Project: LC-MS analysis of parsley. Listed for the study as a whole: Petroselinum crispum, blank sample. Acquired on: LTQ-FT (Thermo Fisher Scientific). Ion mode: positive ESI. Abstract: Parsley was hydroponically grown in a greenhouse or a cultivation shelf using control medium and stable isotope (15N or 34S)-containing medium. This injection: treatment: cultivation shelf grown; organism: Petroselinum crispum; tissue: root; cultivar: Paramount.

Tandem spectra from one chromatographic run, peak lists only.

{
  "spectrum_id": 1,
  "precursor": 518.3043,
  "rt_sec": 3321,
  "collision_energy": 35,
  "mz": [388.357, 389.377, 500.398, 501.397, 499.418, 371.223, 356.260],
  "intensity": [100, 44, 16, 8, 5, 5, 4]
}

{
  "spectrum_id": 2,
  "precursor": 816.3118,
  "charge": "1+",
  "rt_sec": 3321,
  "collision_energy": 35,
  "mz": [798.441, 687.446, 669.486, 797.756, 686.411, 668.500, 780.334],
  "intensity": [100, 24, 21, 17, 9, 8, 5]
}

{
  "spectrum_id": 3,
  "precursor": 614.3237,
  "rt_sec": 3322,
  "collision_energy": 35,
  "mz": [596.422, 581.430, 582.429, 595.340, 564.342, 467.186, 580.678, 577.760, 563.302, 578.749, 306.226, 466.337, 604.910, 550.468, 533.718, 568.845, 435.174, 579.615, 270.152, 485.504, 540.807, 418.500],
  "intensity": [100, 77, 40, 35, 26, 21, 17, 17, 16, 15, 14, 14, 10, 9, 8, 8, 8, 7, 7, 7, 7, 7]
}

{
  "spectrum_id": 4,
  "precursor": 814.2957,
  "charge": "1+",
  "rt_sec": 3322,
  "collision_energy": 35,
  "mz": [685.461, 667.263, 796.482, 684.859, 795.834, 610.376, 739.276, 649.406, 435.315, 650.360, 778.277, 592.306, 721.490, 564.426],
  "intensity": [100, 96, 67, 33, 29, 28, 13, 13, 8, 7, 7, 7, 6, 5]
}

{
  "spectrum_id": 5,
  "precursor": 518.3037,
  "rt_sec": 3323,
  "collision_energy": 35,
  "mz": [388.393, 389.357, 500.410, 501.385, 499.392, 356.366],
  "intensity": [100, 32, 16, 7, 5, 4]
}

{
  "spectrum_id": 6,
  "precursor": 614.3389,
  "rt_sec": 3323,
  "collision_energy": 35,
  "mz": [596.287, 581.386, 582.282, 595.296, 467.265, 604.747, 563.477, 580.430, 564.445, 578.334, 577.584, 590.388, 420.847, 598.963, 579.623, 550.201, 283.244, 561.352, 387.455, 453.517, 539.848, 605.930],
  "intensity": [100, 61, 26, 19, 19, 15, 15, 11, 10, 8, 8, 7, 7, 7, 6, 5, 5, 5, 5, 5, 5, 5]
}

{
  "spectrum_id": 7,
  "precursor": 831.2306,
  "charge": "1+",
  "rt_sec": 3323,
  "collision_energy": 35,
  "mz": [519.185, 271.086, 520.204, 272.106, 583.356, 433.222, 814.441],
  "intensity": [100, 83, 16, 11, 7, 5, 4]
}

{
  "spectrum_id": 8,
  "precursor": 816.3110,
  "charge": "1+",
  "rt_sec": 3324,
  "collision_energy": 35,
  "mz": [798.363, 669.430, 687.425, 686.431, 668.472, 780.482],
  "intensity": [100, 19, 16, 8, 6, 4]
}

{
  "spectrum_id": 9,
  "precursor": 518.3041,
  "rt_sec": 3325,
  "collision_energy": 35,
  "mz": [388.374, 389.357, 500.392, 501.404, 499.484, 356.286, 371.239],
  "intensity": [100, 46, 15, 9, 5, 4, 4]
}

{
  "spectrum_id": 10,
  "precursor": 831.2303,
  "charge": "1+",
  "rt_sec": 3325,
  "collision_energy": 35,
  "mz": [519.167, 271.080, 520.077, 272.171, 814.452, 583.334, 433.108, 313.112, 475.238],
  "intensity": [100, 84, 23, 12, 7, 6, 6, 5, 4]
}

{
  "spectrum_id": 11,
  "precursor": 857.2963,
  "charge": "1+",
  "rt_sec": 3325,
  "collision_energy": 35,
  "mz": [728.285, 729.306, 839.386, 840.306, 710.541, 581.346, 782.467, 584.518, 559.617, 550.346, 711.429, 617.297, 433.252, 337.295, 477.301, 676.600, 798.217, 625.544, 599.500, 539.351, 548.998, 271.303],
  "intensity": [100, 53, 48, 48, 43, 22, 21, 20, 19, 18, 17, 16, 15, 15, 13, 12, 11, 10, 10, 10, 10, 9]
}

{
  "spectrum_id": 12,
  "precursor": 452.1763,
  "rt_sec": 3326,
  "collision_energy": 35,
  "mz": [436.240, 371.750, 434.307, 387.779, 378.843, 433.437, 414.856],
  "intensity": [100, 16, 15, 12, 11, 5, 5]
}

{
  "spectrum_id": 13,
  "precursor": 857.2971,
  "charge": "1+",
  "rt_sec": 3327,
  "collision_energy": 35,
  "mz": [839.514, 727.271, 838.503, 728.449, 692.510, 675.006, 581.488, 829.558, 649.696, 813.519, 796.276, 794.394, 827.520, 667.810, 710.592, 640.227, 797.586, 454.092, 840.633, 355.259, 677.584, 771.493],
  "intensity": [100, 64, 57, 49, 38, 36, 33, 30, 29, 28, 26, 24, 23, 23, 23, 21, 21, 21, 20, 19, 17, 16]
}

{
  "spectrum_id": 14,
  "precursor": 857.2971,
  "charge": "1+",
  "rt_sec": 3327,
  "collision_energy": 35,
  "mz": [728.353, 840.480, 839.763, 581.354, 729.381, 675.266, 711.422, 650.038, 813.170, 599.481, 821.278, 660.234, 550.333, 677.616, 301.286, 827.447, 741.769, 582.262, 651.379, 758.461, 566.348, 286.269],
  "intensity": [100, 72, 64, 56, 38, 35, 30, 26, 23, 19, 18, 16, 15, 14, 13, 13, 13, 12, 12, 11, 11, 11]
}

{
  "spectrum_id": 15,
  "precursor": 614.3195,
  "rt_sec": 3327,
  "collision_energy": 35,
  "mz": [596.471, 581.372, 595.736, 467.358, 582.464, 563.446, 484.385, 539.509, 580.048, 435.403, 562.706, 485.296, 449.403, 296.178, 522.967, 337.065, 578.326, 312.887, 564.536, 570.569, 589.974, 471.344],
  "intensity": [100, 93, 66, 40, 30, 30, 17, 14, 14, 10, 9, 9, 9, 8, 8, 8, 8, 8, 7, 7, 6, 6]
}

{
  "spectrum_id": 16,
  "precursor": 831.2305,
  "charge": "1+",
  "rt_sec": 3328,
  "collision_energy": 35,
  "mz": [519.131, 271.042, 520.180, 272.156, 433.199, 814.345, 813.360],
  "intensity": [100, 82, 24, 14, 9, 8, 5]
}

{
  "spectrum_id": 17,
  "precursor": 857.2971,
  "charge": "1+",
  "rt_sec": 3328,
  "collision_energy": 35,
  "mz": [729.479, 840.335, 841.093, 730.428, 792.485, 711.226, 582.660, 668.401, 486.693, 325.349, 522.754, 685.264, 761.215, 583.744, 483.857, 815.105, 341.192, 549.261, 557.422, 490.102, 565.967, 501.811],
  "intensity": [100, 78, 33, 31, 29, 27, 27, 25, 22, 21, 20, 20, 19, 19, 18, 15, 14, 14, 14, 13, 13, 13]
}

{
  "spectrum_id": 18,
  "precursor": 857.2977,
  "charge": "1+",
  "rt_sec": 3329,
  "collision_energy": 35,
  "mz": [838.601, 727.610, 728.601, 839.436, 581.361, 803.160, 675.365, 781.210, 421.320, 709.572, 733.360, 826.647, 305.202, 724.596, 694.588, 327.251, 301.022, 483.424, 813.223, 821.309, 314.150, 649.291],
  "intensity": [100, 31, 30, 22, 22, 21, 17, 16, 16, 16, 16, 14, 14, 14, 13, 13, 12, 12, 12, 12, 12, 12]
}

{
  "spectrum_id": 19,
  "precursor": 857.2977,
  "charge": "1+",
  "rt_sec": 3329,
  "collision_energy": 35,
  "mz": [839.538, 728.426, 710.542, 729.307, 581.448, 840.532, 734.080, 337.098, 325.289, 821.502, 355.362, 599.325, 549.207, 841.397, 550.399, 541.538, 793.816, 389.324, 647.547, 594.370, 528.679, 272.123],
  "intensity": [100, 55, 42, 28, 28, 28, 28, 21, 18, 17, 16, 15, 14, 11, 10, 10, 9, 9, 8, 8, 8, 7]
}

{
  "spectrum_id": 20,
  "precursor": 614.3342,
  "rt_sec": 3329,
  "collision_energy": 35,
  "mz": [596.393, 581.361, 595.550, 582.323, 467.518, 569.592, 563.282, 435.367, 580.699, 564.305, 577.905, 485.185, 551.328, 434.333, 571.862, 526.128, 524.619, 597.517, 601.863, 548.791, 553.266, 254.761],
  "intensity": [100, 97, 59, 53, 39, 20, 20, 19, 18, 14, 13, 13, 11, 10, 9, 9, 9, 9, 8, 8, 8, 7]
}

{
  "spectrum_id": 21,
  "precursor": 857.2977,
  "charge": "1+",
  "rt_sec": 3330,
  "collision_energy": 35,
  "mz": [840.429, 841.578, 729.391, 519.225, 712.487, 730.453, 711.670, 550.522, 586.327, 555.677, 651.394, 549.065, 703.221, 769.581, 570.560, 347.421, 594.334, 796.618, 599.474, 843.100, 457.413, 674.820],
  "intensity": [100, 92, 58, 48, 31, 31, 29, 23, 22, 22, 21, 21, 20, 19, 19, 19, 18, 18, 17, 17, 17, 17]
}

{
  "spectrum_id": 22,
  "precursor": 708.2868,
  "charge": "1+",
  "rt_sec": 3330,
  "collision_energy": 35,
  "mz": [401.364, 579.403, 690.382, 561.437, 633.370, 581.380, 664.525, 239.182, 435.363, 341.309, 452.355, 349.288, 264.114, 433.438, 535.464, 689.588, 384.317, 272.208],
  "intensity": [100, 88, 19, 19, 15, 12, 9, 8, 7, 7, 6, 6, 5, 5, 5, 4, 4, 4]
}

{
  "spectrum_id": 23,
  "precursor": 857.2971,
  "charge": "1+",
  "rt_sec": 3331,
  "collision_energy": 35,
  "mz": [728.383, 839.490, 838.640, 581.471, 727.359, 813.307, 649.348, 710.513, 569.034, 563.283, 781.273, 521.257, 692.652, 683.072, 584.341, 694.736, 617.213, 709.612, 701.684, 712.534, 645.262, 650.446],
  "intensity": [100, 80, 79, 59, 51, 45, 38, 34, 32, 30, 28, 27, 25, 24, 23, 21, 21, 20, 20, 19, 19, 18]
}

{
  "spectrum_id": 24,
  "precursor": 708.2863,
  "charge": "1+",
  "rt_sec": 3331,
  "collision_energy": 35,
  "mz": [401.304, 579.363, 561.316, 633.325, 581.313, 690.175, 664.405, 349.169, 452.362, 341.348, 535.434, 367.357, 435.309, 646.487],
  "intensity": [100, 79, 23, 20, 17, 14, 9, 8, 8, 8, 7, 5, 5, 4]
}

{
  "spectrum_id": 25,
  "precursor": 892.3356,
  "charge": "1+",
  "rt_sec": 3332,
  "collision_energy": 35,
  "mz": [873.263, 715.569, 859.475, 709.279, 744.368, 745.463, 874.286, 827.070, 848.713, 775.991, 607.865, 861.546, 519.208, 697.518, 528.132, 762.396, 693.741, 712.397, 856.093, 844.494, 806.533, 817.297],
  "intensity": [100, 100, 74, 57, 56, 55, 52, 51, 41, 37, 36, 35, 35, 33, 32, 30, 28, 25, 24, 23, 23, 22]
}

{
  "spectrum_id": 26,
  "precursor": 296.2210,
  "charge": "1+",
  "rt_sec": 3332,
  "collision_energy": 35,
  "mz": [278.123, 195.147, 142.049, 279.108],
  "intensity": [100, 14, 10, 4]
}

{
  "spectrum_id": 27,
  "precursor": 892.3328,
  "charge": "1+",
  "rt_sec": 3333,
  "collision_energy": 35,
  "mz": [762.518, 744.383, 873.536, 729.758, 647.279, 770.505, 518.799, 501.351, 865.071, 321.029, 715.429, 809.459, 557.500, 603.974, 874.832, 726.522, 549.850, 661.366, 859.314, 641.264, 665.341, 710.055],
  "intensity": [100, 98, 83, 81, 63, 60, 56, 48, 46, 43, 38, 35, 34, 34, 33, 32, 30, 30, 29, 29, 29, 28]
}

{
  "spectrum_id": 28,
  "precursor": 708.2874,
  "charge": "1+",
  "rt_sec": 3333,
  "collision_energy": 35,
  "mz": [401.385, 579.321, 581.379, 561.657, 633.426, 690.422, 664.438, 341.190, 435.336, 452.186, 535.424, 339.305, 367.206, 272.199, 561.005, 239.076, 349.280],
  "intensity": [100, 97, 18, 17, 15, 14, 10, 10, 6, 6, 6, 5, 5, 5, 5, 5, 4]
}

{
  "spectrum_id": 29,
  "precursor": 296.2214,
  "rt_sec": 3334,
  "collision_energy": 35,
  "mz": [278.169, 195.187, 142.010],
  "intensity": [100, 11, 9]
}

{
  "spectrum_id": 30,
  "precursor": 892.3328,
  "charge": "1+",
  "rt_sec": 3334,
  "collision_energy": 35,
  "mz": [850.725, 860.471, 874.610, 857.343, 881.256, 325.374, 624.463, 451.398, 875.654, 779.264, 324.191, 544.165, 828.507, 775.063, 834.332, 469.282, 585.091, 605.493, 479.499, 577.898, 719.325, 818.612],
  "intensity": [100, 80, 70, 69, 63, 61, 61, 51, 50, 48, 46, 45, 45, 43, 40, 39, 39, 38, 37, 37, 37, 36]
}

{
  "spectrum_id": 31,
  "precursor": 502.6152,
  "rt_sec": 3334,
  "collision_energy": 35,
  "mz": [374.316, 330.360, 486.414, 485.312, 484.365, 356.362],
  "intensity": [100, 15, 14, 14, 11, 5]
}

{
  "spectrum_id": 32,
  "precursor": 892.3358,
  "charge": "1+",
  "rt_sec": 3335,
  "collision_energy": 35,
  "mz": [874.359, 873.262, 880.067, 485.395, 848.526, 532.960, 861.285, 878.224, 745.894, 816.393, 808.350, 271.081, 701.281, 782.407, 563.459, 467.564, 732.030, 588.520, 626.524, 744.445, 540.368, 841.937],
  "intensity": [100, 69, 45, 43, 38, 33, 31, 31, 30, 29, 25, 24, 24, 23, 22, 20, 20, 19, 18, 18, 18, 17]
}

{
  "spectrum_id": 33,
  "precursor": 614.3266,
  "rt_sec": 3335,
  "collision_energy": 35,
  "mz": [596.350, 595.596, 581.211, 467.158, 485.233, 453.381, 597.312, 435.321, 582.116, 549.660, 576.707, 311.342, 539.115, 583.540, 564.542, 563.516, 497.786, 307.161, 569.589, 521.431, 566.418, 540.912],
  "intensity": [100, 65, 35, 32, 19, 19, 16, 15, 14, 13, 12, 11, 11, 10, 10, 9, 9, 8, 8, 7, 7, 7]
}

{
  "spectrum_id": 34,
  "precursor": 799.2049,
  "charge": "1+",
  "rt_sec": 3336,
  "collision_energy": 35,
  "mz": [271.101, 669.276, 780.365, 651.331, 781.362, 754.392, 670.284, 723.350, 433.137, 617.218, 594.276, 235.102, 323.208, 652.306, 349.206, 377.203, 576.396, 762.486, 637.166, 303.275, 566.350, 595.337],
  "intensity": [100, 94, 80, 54, 37, 33, 26, 25, 25, 23, 21, 19, 18, 17, 17, 15, 13, 13, 11, 11, 10, 9]
}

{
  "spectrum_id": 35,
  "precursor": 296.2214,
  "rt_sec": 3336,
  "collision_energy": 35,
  "mz": [278.151, 142.052, 195.159, 279.185],
  "intensity": [100, 9, 9, 4]
}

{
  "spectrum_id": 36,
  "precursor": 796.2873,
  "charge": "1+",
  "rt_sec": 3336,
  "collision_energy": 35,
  "mz": [667.470, 752.412, 592.268, 778.271, 402.221, 649.401, 721.392, 703.310, 666.770, 384.139, 564.363, 529.259],
  "intensity": [100, 87, 53, 51, 38, 26, 26, 11, 9, 8, 8, 8]
}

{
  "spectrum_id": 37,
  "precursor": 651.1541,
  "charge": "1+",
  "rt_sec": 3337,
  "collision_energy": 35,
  "mz": [271.097, 519.184, 632.344, 433.235, 565.253],
  "intensity": [100, 61, 8, 6, 5]
}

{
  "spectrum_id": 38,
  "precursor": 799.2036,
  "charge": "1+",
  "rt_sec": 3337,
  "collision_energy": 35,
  "mz": [271.091, 780.441, 669.251, 651.321, 433.165, 781.518, 754.331, 235.151, 594.340, 303.113, 723.312, 617.108, 323.148, 670.381, 637.312, 652.398, 367.125, 437.048, 755.472, 762.488, 506.028, 348.867],
  "intensity": [100, 91, 66, 53, 35, 32, 25, 20, 18, 18, 17, 15, 14, 13, 12, 10, 10, 9, 9, 9, 8, 7]
}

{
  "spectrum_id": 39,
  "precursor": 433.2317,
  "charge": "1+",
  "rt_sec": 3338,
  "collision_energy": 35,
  "mz": [416.320, 304.247],
  "intensity": [100, 28]
}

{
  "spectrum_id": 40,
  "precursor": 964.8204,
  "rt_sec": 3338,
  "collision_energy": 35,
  "mz": [952.668, 946.480, 856.924, 777.669, 698.489, 878.921, 934.775, 947.600, 647.639, 659.194, 827.804, 834.803, 819.488, 928.161, 877.714, 844.441, 817.448, 884.450, 902.356, 592.474, 793.536, 573.591],
  "intensity": [100, 99, 67, 53, 53, 51, 48, 46, 42, 40, 40, 39, 36, 33, 33, 32, 31, 27, 26, 23, 23, 23]
}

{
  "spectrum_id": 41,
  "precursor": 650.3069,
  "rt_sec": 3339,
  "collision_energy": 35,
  "mz": [632.360, 631.490, 633.074, 620.099, 487.397, 605.305, 572.264, 613.816, 621.507, 521.454, 627.718, 543.877, 587.445, 640.965, 394.451, 534.064, 502.964, 569.288, 360.719, 616.344, 588.230, 520.561],
  "intensity": [100, 24, 12, 9, 8, 8, 8, 8, 7, 7, 6, 6, 6, 6, 6, 6, 6, 5, 5, 4, 4, 4]
}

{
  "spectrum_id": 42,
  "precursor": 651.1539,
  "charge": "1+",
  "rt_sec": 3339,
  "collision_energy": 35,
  "mz": [271.102, 519.103, 632.295, 433.161, 565.194],
  "intensity": [100, 62, 14, 5, 4]
}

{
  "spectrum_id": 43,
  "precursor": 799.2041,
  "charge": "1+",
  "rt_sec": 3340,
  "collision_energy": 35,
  "mz": [271.073, 780.324, 669.326, 651.361, 433.186, 781.411, 617.115, 670.458, 235.125, 754.449, 652.391, 323.201, 367.189, 303.030, 594.448, 637.413, 349.177, 576.428, 437.305, 723.411, 404.284, 403.109],
  "intensity": [100, 63, 50, 41, 32, 26, 19, 18, 16, 15, 14, 14, 12, 11, 11, 11, 10, 9, 8, 7, 6, 6]
}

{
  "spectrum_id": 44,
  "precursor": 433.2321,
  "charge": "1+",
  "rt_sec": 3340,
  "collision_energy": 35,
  "mz": [416.314, 304.246, 417.300],
  "intensity": [100, 26, 5]
}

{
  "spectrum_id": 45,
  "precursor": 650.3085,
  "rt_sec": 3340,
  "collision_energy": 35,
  "mz": [632.416, 631.461, 640.341, 575.056, 520.778, 586.148, 300.184, 342.814, 425.299, 585.327, 605.558, 576.078, 589.627, 496.241, 627.580, 503.198, 476.499, 502.478, 633.554, 565.335],
  "intensity": [100, 35, 17, 9, 8, 7, 7, 6, 6, 6, 6, 6, 5, 5, 5, 5, 5, 4, 4, 4]
}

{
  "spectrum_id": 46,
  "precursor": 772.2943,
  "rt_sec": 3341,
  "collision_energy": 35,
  "mz": [754.290, 736.315, 625.358, 718.428, 607.323, 643.452, 740.319, 697.369, 722.247, 589.320, 447.305, 611.396],
  "intensity": [100, 59, 23, 21, 16, 15, 12, 11, 7, 7, 4, 4]
}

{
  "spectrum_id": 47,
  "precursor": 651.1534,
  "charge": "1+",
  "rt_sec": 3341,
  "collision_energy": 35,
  "mz": [271.111, 519.243, 632.332, 433.183, 565.195],
  "intensity": [100, 58, 16, 5, 5]
}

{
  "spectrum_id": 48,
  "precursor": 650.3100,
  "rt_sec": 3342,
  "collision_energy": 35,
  "mz": [632.051, 632.720, 485.362, 487.061, 621.630, 605.135, 521.680, 585.742, 574.301, 444.398, 619.756, 469.457, 576.450, 570.533, 635.145, 478.503, 527.771, 622.660, 502.563, 575.237, 417.111, 499.191],
  "intensity": [100, 48, 13, 10, 9, 8, 8, 8, 7, 7, 6, 6, 6, 6, 6, 6, 5, 5, 5, 4, 4, 4]
}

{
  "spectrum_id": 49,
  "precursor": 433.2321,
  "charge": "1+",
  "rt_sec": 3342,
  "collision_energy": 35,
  "mz": [416.278, 304.262, 417.373],
  "intensity": [100, 28, 4]
}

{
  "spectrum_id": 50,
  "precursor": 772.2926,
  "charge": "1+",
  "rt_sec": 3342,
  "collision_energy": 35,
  "mz": [754.293, 736.289, 625.388, 718.396, 643.301, 607.291, 740.321, 697.361, 589.300, 661.457, 447.355, 271.156],
  "intensity": [100, 76, 26, 26, 22, 14, 10, 8, 7, 4, 4, 4]
}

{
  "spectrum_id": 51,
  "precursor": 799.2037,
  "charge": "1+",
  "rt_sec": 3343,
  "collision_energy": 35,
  "mz": [781.329, 271.102, 782.457, 652.467, 433.189, 670.401, 617.142, 653.513, 235.077, 272.090, 323.093, 595.351, 303.169, 763.436, 724.370, 349.153, 637.292, 671.329, 651.582, 434.282, 437.177, 367.272],
  "intensity": [100, 97, 58, 49, 38, 35, 25, 25, 23, 20, 17, 16, 16, 15, 14, 14, 13, 13, 11, 11, 9, 8]
}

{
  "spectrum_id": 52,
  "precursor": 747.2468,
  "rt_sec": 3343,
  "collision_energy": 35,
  "mz": [271.142, 433.142, 585.448],
  "intensity": [100, 53, 7]
}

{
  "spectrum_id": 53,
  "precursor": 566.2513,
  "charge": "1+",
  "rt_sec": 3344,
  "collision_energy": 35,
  "mz": [419.310, 388.335, 437.302, 271.087, 491.380, 401.336, 272.094, 548.437, 434.083, 433.135],
  "intensity": [100, 14, 13, 13, 12, 11, 11, 11, 6, 5]
}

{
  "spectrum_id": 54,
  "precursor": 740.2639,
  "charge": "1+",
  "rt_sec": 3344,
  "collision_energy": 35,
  "mz": [722.224, 704.252, 575.241, 593.325, 611.432, 665.402, 610.554],
  "intensity": [100, 42, 22, 22, 20, 13, 5]
}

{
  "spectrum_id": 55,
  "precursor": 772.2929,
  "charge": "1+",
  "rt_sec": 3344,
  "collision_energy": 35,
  "mz": [754.256, 736.357, 718.351, 643.246, 625.327, 607.356, 697.497, 589.338, 740.327, 271.131, 722.469, 447.161, 577.303, 593.346],
  "intensity": [100, 78, 32, 23, 20, 15, 13, 12, 12, 6, 6, 5, 4, 4]
}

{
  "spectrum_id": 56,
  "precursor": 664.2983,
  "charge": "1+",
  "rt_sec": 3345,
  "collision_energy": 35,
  "mz": [535.342, 517.346, 357.266, 255.090, 589.388, 518.378, 274.215, 391.210],
  "intensity": [100, 16, 9, 8, 7, 7, 5, 5]
}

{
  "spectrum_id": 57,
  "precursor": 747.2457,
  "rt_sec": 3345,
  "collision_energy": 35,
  "mz": [271.041, 433.139, 585.420],
  "intensity": [100, 49, 11]
}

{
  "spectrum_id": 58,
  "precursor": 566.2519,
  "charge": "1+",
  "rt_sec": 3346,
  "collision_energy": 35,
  "mz": [419.266, 388.413, 271.110, 401.376, 548.285, 272.076, 437.296, 491.341, 434.232],
  "intensity": [100, 14, 12, 11, 10, 10, 10, 10, 7]
}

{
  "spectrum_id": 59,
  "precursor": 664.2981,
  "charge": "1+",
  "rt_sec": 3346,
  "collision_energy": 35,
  "mz": [535.319, 517.362, 589.350, 357.160, 391.327, 518.303, 255.078, 645.719, 646.527, 274.188, 500.431],
  "intensity": [100, 15, 11, 10, 9, 6, 6, 5, 5, 5, 4]
}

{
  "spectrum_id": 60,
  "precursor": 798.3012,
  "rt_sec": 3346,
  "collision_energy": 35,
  "mz": [780.323, 651.483, 669.336, 594.366, 668.434, 762.531, 576.465, 723.538, 259.247, 491.389, 593.258, 705.269, 754.275, 507.301, 548.264, 566.349, 634.439, 650.870, 489.229, 753.336],
  "intensity": [100, 90, 72, 29, 18, 15, 11, 10, 8, 7, 6, 6, 6, 5, 5, 5, 5, 5, 4, 4]
}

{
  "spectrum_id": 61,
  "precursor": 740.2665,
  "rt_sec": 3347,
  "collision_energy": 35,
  "mz": [722.301, 704.219, 593.340, 611.453, 575.109, 665.267, 397.253, 647.373, 566.509],
  "intensity": [100, 38, 21, 18, 10, 9, 5, 5, 4]
}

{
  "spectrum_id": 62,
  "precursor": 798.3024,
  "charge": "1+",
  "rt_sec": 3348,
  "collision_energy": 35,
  "mz": [780.289, 651.324, 669.391, 668.551, 594.356, 762.420, 723.303, 576.351, 566.302, 705.391, 722.396, 593.387, 343.217, 489.284, 491.421, 753.466],
  "intensity": [100, 93, 57, 23, 20, 16, 14, 14, 9, 6, 5, 5, 5, 5, 5, 4]
}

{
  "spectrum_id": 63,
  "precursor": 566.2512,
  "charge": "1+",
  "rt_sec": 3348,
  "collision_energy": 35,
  "mz": [419.287, 388.299, 271.106, 491.362, 437.258, 272.164, 401.367, 548.322, 434.175, 179.072],
  "intensity": [100, 14, 13, 13, 12, 12, 11, 8, 8, 4]
}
